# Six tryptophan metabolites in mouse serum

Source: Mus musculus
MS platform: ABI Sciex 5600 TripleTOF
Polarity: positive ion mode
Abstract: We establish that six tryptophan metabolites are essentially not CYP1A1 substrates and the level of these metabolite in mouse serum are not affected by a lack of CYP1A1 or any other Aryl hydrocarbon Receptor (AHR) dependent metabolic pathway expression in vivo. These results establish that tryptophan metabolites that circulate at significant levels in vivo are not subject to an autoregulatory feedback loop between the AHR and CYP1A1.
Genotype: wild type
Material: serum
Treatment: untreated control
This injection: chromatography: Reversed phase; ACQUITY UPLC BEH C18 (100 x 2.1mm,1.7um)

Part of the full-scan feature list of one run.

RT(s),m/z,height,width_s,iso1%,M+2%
611,932.3722,2.2e3,10,62,-
611,932.2703,2.2e3,10,18,40
611,845.4304,1.9e3,10,-,-
611,846.3388,1.8e3,10,26,-
611,775.6464,1.8e3,10,-,-
611,775.2272,1.7e3,10,122,-
611,932.1708,1.5e3,10,120,-
611,935.6639,1.3e3,10,-,-
611,775.7273,1.3e3,10,-,-
611,383.1695,1.2e3,7,-,-
611,932.0717,1.2e3,10,59,-
611,847.6069,1.2e3,10,-,-
611,477.3040,1.2e3,19,-,-
611,847.8845,1.2e3,10,-,-
611,847.7945,1.2e3,10,-,-
611,775.1435,1.1e3,10,-,-
611,343.2096,1.1e3,14,34,-
611,932.9682,8.6e2,10,74,-
611,383.2047,8.3e2,12,-,-
611,934.5685,7.5e2,12,-,-
611,715.8328,7.3e2,10,-,-
611,946.7744,6.7e2,10,-,-
611,715.9047,5.9e2,10,-,-
611,425.1683,5.9e2,19,-,-
611,715.7498,5.6e2,10,-,-
611,551.3389,5.2e2,12,-,-
611,928.3736,5.0e2,10,-,-
611,472.3474,4.9e2,19,-,-
611,849.4302,4.8e2,17,-,-
611,546.3840,4.6e2,14,-,-
611,850.6937,4.5e2,10,-,-
611,875.1339,2.9e2,10,-,-
611,311.1467,2.9e2,36,-,-
613,950.1387,5.6e2,14,-,-
613,315.1366,3.5e2,14,-,-
613,455.3212,3.5e2,19,-,-
613,371.2035,3.1e2,43,-,-
613,821.3722,3.0e2,21,-,-
613,338.2546,2.7e2,12,-,-
615,281.1724,2.6e2,21,-,-
